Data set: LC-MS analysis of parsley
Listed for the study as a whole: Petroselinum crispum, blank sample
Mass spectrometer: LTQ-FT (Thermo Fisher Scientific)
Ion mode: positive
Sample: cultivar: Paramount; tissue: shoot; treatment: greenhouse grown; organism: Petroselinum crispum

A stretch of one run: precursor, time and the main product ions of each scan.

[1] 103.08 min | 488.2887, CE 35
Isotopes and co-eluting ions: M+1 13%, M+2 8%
- major (> 25 %): 251.058, 380.888
- moderate (5–25 %): 147.001, 163.102, 207.068, 338.831
- minor (≤ 5 %): 190.922, 294.959

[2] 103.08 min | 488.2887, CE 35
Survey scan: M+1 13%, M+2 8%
- major (> 25 %): 251.005, 252.131, 381.192, 382.012
- moderate (5–25 %): 147.060, 163.026, 190.909, 207.066, 208.028, 338.773, 339.922
- minor (≤ 5 %): 148.123, 164.081, 296.027, 379.803, 380.434

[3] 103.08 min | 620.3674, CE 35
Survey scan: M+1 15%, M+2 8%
- major (> 25 %): 221.122, 251.122, 263.024
- moderate (5–25 %): 191.055, 207.054, 219.067, 234.906, 238.801, 265.033, 278.973, 294.969, 307.060, 309.097, 323.082, 341.131, 350.894
- minor (≤ 5 %): 177.066, 601.471

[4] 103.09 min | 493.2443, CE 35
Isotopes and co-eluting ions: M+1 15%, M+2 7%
- major (> 25 %): 252.061, 253.022, 253.976, 254.994, 256.252, 383.019, 385.008, 392.084, 474.095, 475.250
- moderate (5–25 %): 147.137, 148.991, 193.136, 211.028, 213.123, 217.222, 218.254, 235.101, 241.157, 285.022, 290.965, 325.325, 374.261, 378.144, 383.963, 387.941, 391.169, 393.149, 405.250, 410.126, 419.091, 431.223, 433.065, 435.369, 447.169, 456.407

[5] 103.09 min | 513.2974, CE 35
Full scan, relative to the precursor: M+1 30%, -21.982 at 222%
- major (> 25 %): 379.245

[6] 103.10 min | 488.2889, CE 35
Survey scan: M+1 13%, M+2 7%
- major (> 25 %): 250.999, 380.924
- moderate (5–25 %): 146.962, 163.033, 207.001, 338.981, 380.269
- minor (≤ 5 %): 191.195, 295.043, 338.268

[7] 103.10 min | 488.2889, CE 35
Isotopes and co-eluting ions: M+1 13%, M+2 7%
- major (> 25 %): 251.072, 252.040, 381.002, 382.002
- moderate (5–25 %): 146.991, 162.899, 207.066, 208.058, 338.962, 339.976, 380.381
- minor (≤ 5 %): 148.092, 164.079, 190.896, 294.925, 296.044

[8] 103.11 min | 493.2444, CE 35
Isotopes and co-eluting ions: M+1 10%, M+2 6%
- major (> 25 %): 221.167, 231.170, 252.246, 253.179, 254.069, 255.198, 291.343, 337.381, 339.976, 342.700, 351.197, 379.169, 382.911, 383.782, 392.044, 417.149, 474.324, 475.529
- moderate (5–25 %): 146.921, 166.913, 207.122, 208.873, 210.182, 213.173, 223.135, 256.114, 283.302, 296.329, 312.199, 340.755, 391.220, 410.213, 421.408, 422.336, 432.059, 435.409

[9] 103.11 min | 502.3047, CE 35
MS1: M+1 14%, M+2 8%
- major (> 25 %): 251.043
- moderate (5–25 %): 147.054, 163.079, 207.096, 338.859, 380.908
- minor (≤ 5 %): 190.940, 219.051, 295.025, 380.252

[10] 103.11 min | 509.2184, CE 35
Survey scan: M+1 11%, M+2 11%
- major (> 25 %): 207.116, 255.051, 307.197, 343.414, 347.193, 395.316, 407.372, 417.508, 449.529, 451.375
- moderate (5–25 %): 148.972, 160.995, 254.185, 280.262, 335.072, 344.164, 351.351, 373.394, 381.466, 394.405, 421.267, 423.317, 434.276, 450.407, 479.011

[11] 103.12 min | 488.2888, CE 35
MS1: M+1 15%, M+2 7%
- major (> 25 %): 251.063, 252.041, 380.748, 381.856
- moderate (5–25 %): 147.029, 163.047, 206.955, 208.096, 338.900, 339.863
- minor (≤ 5 %): 148.037, 164.066, 191.103, 294.906, 295.976

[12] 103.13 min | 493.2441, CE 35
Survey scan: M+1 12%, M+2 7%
- major (> 25 %): 147.018, 213.012, 252.227, 253.081, 254.009, 255.025, 383.066, 383.978, 384.989
- moderate (5–25 %): 147.975, 167.163, 192.072, 207.035, 208.991, 217.184, 220.050, 231.248, 281.100, 296.079, 304.844, 336.302, 341.200, 345.362, 360.388, 371.052, 382.225, 386.170, 393.425, 401.276, 405.021, 410.218, 431.484, 432.356, 434.843, 449.750, 474.481

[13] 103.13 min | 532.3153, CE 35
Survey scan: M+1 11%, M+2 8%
- major (> 25 %): 163.023, 207.048, 251.109, 425.058
- moderate (5–25 %): 190.965, 263.065, 294.976, 306.971, 350.892, 382.882, 424.298
- minor (≤ 5 %): 159.112, 177.060, 219.035, 234.863, 294.284, 334.934

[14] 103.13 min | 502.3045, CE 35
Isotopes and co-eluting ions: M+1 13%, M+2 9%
- major (> 25 %): 251.060
- moderate (5–25 %): 146.965, 163.003, 207.028, 339.027, 380.865
- minor (≤ 5 %): 190.914, 218.994, 294.996

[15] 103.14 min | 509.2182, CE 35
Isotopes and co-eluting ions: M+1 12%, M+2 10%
- major (> 25 %): 309.347, 337.359, 409.315, 435.322, 448.666, 451.380, 490.175, 491.275
- moderate (5–25 %): 153.980, 178.987, 201.062, 219.125, 253.226, 269.187, 272.222, 284.203, 295.774, 307.072, 322.052, 335.118, 339.356, 340.296, 344.252, 347.658, 350.310, 351.095, 377.391, 393.456, 407.106, 449.485, 473.297, 474.177, 477.043, 479.430
- minor (≤ 5 %): 388.389

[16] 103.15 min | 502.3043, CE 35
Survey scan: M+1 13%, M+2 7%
- major (> 25 %): 251.045
- moderate (5–25 %): 146.998, 163.025, 206.986, 380.948
- minor (≤ 5 %): 190.901, 219.108, 294.931, 339.228

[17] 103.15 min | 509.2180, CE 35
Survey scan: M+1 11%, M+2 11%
- major (> 25 %): 193.090, 195.018, 321.224, 327.008, 345.079, 351.355, 362.794, 419.955, 421.227, 449.471, 490.893, 491.651
- moderate (5–25 %): 151.169, 226.873, 235.197, 243.135, 341.045, 373.124, 402.685, 472.804

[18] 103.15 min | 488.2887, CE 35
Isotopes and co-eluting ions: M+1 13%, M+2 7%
- major (> 25 %): 251.063, 252.251, 253.040, 380.799, 382.073, 383.048
- moderate (5–25 %): 147.016, 165.014, 190.786, 207.000, 208.046, 208.998, 338.832, 340.108, 341.012
- minor (≤ 5 %): 163.076, 296.965

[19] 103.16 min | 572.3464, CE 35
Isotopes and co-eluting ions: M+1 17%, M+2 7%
- major (> 25 %): 313.379, 554.225
- moderate (5–25 %): 227.049, 247.213, 253.102, 255.125, 289.007, 301.136, 311.282, 322.240, 331.254, 339.267, 345.248, 372.052, 383.425, 388.671, 399.440, 415.340, 428.757, 440.235, 447.939, 450.412, 480.076, 498.419, 504.392, 511.967, 513.883, 514.580, 517.288, 523.474, 529.470, 530.218, 535.486, 539.305, 544.799, 555.316

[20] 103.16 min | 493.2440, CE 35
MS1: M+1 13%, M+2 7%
- major (> 25 %): 212.940, 231.158, 232.091, 233.999, 253.959, 255.089, 263.194, 297.059, 343.885, 354.255, 434.210, 435.367, 436.261, 459.325, 476.341
- moderate (5–25 %): 300.071, 334.920, 387.094, 448.465

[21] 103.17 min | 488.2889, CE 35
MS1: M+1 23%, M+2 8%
- major (> 25 %): 251.063, 252.110, 253.110, 380.986, 382.053, 382.957
- moderate (5–25 %): 147.023, 165.073, 190.954, 207.003, 208.126, 209.139, 338.894, 339.928, 340.846
- minor (≤ 5 %): 148.148, 163.071, 164.141, 295.068, 296.231, 297.011, 338.158, 380.329

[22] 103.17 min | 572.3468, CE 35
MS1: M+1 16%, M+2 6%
- major (> 25 %): 512.339, 553.662, 554.371
- moderate (5–25 %): 205.157, 243.803, 251.093, 259.140, 285.168, 295.164, 308.269, 309.340, 311.189, 326.156, 365.292, 371.995, 380.263, 383.134, 388.951, 397.166, 409.313, 410.318, 415.708, 444.969, 458.324, 460.054, 463.388, 469.335, 514.088, 515.586, 528.267, 529.492, 544.648, 555.282
- minor (≤ 5 %): 403.425, 440.373, 443.313

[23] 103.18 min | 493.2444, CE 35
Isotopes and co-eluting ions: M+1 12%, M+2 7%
- major (> 25 %): 231.037, 386.146, 476.368
- moderate (5–25 %): 148.079, 163.958, 165.183, 165.988, 247.992, 256.270, 311.992, 360.221, 364.222, 384.026, 395.049, 418.304, 432.401, 448.535, 475.167

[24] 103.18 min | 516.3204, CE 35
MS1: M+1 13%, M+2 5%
- major (> 25 %): 251.069
- moderate (5–25 %): 163.042, 206.942, 338.862, 380.675, 381.346
- minor (≤ 5 %): 147.108, 191.075, 218.904, 294.878

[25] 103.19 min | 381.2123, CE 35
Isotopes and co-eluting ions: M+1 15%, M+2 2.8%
- major (> 25 %): 217.181, 323.354, 329.238, 353.261, 362.188
- moderate (5–25 %): 147.101, 195.100, 198.883, 225.281, 238.258, 250.997, 255.229, 297.127, 339.204, 356.362, 364.364

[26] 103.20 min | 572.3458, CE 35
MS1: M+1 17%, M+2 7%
- major (> 25 %): 420.992, 512.041, 527.545, 528.367, 529.082, 553.562, 554.380
- moderate (5–25 %): 208.105, 208.940, 219.977, 265.276, 274.881, 285.234, 294.273, 301.359, 309.139, 333.269, 337.155, 370.262, 372.303, 376.408, 388.987, 397.008, 417.349, 435.650, 440.495, 456.520, 457.251, 458.405, 480.507, 485.319, 507.933, 512.857, 514.469, 525.377, 543.675

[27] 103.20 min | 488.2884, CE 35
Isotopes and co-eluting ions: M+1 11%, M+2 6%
- major (> 25 %): 251.034, 252.251, 253.146, 380.784, 382.768
- moderate (5–25 %): 147.034, 163.000, 164.975, 190.946, 206.985, 208.041, 209.009, 338.931, 340.066, 340.978
- minor (≤ 5 %): 148.172, 164.144, 297.011

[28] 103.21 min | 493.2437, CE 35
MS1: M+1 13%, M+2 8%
- major (> 25 %): 212.933, 231.252, 254.084, 331.188, 335.221, 347.331, 365.189, 384.702, 406.448, 436.373

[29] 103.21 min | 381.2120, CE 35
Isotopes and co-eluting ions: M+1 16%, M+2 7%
- major (> 25 %): 165.059, 203.054, 250.947, 323.296, 363.185
- moderate (5–25 %): 126.146, 142.006, 150.036, 219.937, 237.116, 265.196, 335.036, 336.064, 339.356, 363.936

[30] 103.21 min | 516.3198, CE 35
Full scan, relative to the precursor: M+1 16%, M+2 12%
- major (> 25 %): 251.055
- moderate (5–25 %): 163.034, 207.133, 380.326, 381.021
- minor (≤ 5 %): 190.829, 219.039, 295.027, 339.199, 379.265, 498.719

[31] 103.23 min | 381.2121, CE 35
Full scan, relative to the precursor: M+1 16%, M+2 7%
- major (> 25 %): 223.182, 323.226, 339.177, 363.233
- moderate (5–25 %): 133.120, 155.041, 164.865, 174.887, 198.194, 229.071, 255.137, 337.201, 353.050, 357.173, 366.082

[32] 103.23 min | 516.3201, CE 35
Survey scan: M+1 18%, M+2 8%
- major (> 25 %): 251.023
- moderate (5–25 %): 163.023, 207.062, 338.942, 380.983
- minor (≤ 5 %): 147.079, 218.986, 290.967, 295.027, 378.971, 380.213, 444.428, 457.550, 458.375

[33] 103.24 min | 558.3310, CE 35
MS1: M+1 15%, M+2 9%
- major (> 25 %): 251.121, 380.931, 383.347, 501.576, 540.563
- moderate (5–25 %): 170.209, 181.132, 252.314, 253.971, 263.159, 265.051, 305.266, 319.351, 322.391, 372.198, 381.915, 392.404, 405.947, 423.147, 425.487, 430.455, 460.503, 473.493, 484.436, 487.307, 494.414, 499.461, 507.160, 513.420, 514.531, 521.990, 527.154, 528.414, 539.395, 541.270, 542.737

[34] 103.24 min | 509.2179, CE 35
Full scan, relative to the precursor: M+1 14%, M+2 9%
- major (> 25 %): 240.278, 283.257, 294.211, 308.138, 338.356, 406.985, 409.128, 422.169, 464.503, 478.937, 480.235, 492.211, 493.162
- moderate (5–25 %): 193.048, 229.046, 243.301, 314.180, 323.260, 394.321, 465.415

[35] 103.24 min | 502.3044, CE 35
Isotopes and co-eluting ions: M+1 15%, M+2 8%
- major (> 25 %): 251.074, 252.140
- moderate (5–25 %): 147.044, 163.010, 164.102, 206.950, 208.096, 381.098, 381.836
- minor (≤ 5 %): 148.062, 190.912, 219.028, 220.058, 221.188, 294.942, 296.216, 338.918, 339.894

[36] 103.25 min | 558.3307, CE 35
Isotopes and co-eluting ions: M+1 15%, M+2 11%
- major (> 25 %): 251.079, 501.427, 526.249, 540.467
- moderate (5–25 %): 162.011, 169.046, 180.894, 197.018, 207.220, 261.219, 267.323, 279.242, 285.189, 297.213, 302.113, 333.685, 361.302, 369.424, 383.177, 384.267, 386.329, 389.028, 408.148, 415.414, 453.538, 483.716, 494.595, 496.165, 497.483, 498.336, 512.748, 513.621, 529.483, 539.529, 541.327
- minor (≤ 5 %): 337.305

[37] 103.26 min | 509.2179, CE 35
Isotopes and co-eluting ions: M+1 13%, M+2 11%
- major (> 25 %): 221.259, 295.242, 396.333, 461.173, 492.746
- moderate (5–25 %): 201.998, 224.129, 250.220, 250.931, 263.142, 309.192, 314.236, 355.117, 377.236, 393.865, 436.949, 446.973, 450.045, 452.088, 473.039, 491.476

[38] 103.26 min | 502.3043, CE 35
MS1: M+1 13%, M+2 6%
- major (> 25 %): 251.007, 252.019
- moderate (5–25 %): 147.063, 163.001, 164.044, 207.008, 208.148, 295.987, 338.737, 339.848, 380.769, 382.036
- minor (≤ 5 %): 148.139, 190.852, 220.058, 294.923, 445.390

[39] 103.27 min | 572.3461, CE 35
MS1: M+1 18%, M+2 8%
- major (> 25 %): 265.162, 271.056, 443.172, 485.349, 515.529, 554.520, 555.402
- moderate (5–25 %): 235.093, 253.168, 255.087, 293.702, 299.091, 302.244, 311.238, 333.116, 355.321, 363.078, 373.245, 377.458, 379.264, 383.208, 384.944, 387.349, 401.330, 404.200, 419.325, 441.331, 453.509, 455.022, 457.548, 499.222, 511.520, 514.127, 517.141, 527.892, 529.457

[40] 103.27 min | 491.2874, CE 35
- major (> 25 %): 251.041, 252.146, 253.056, 254.109, 382.181, 383.315, 384.129
- moderate (5–25 %): 147.030, 148.078, 164.167, 165.114, 207.093, 208.026, 209.029, 210.071, 338.972, 339.890, 340.835, 341.911, 381.263
- minor (≤ 5 %): 163.039, 166.006, 191.005, 220.145, 296.229, 297.105, 298.184, 433.422, 473.322
